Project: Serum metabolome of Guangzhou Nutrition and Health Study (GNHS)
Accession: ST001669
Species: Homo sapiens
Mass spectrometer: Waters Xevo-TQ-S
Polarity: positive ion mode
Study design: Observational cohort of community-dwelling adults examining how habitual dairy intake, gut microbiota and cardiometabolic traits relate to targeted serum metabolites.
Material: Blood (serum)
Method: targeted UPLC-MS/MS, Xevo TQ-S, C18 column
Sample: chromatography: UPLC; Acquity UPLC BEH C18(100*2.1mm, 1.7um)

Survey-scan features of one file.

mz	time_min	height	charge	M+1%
403.100	6.09	1.7e4	-	-
395.200	6.13	1.5e6	-	-
331.100	6.17	4.0e4	-	-
300.100	6.28	7.8e3	-	-
403.100	6.32	2.1e5	-	-
395.200	6.35	6.6e3	-	-
395.200	6.43	6.8e3	-	-
297.100	6.54	9.2e3	-	-
331.100	6.57	8.0e5	-	-
403.100	6.82	4.2e4	-	-
331.100	6.84	1.8e3	-	-
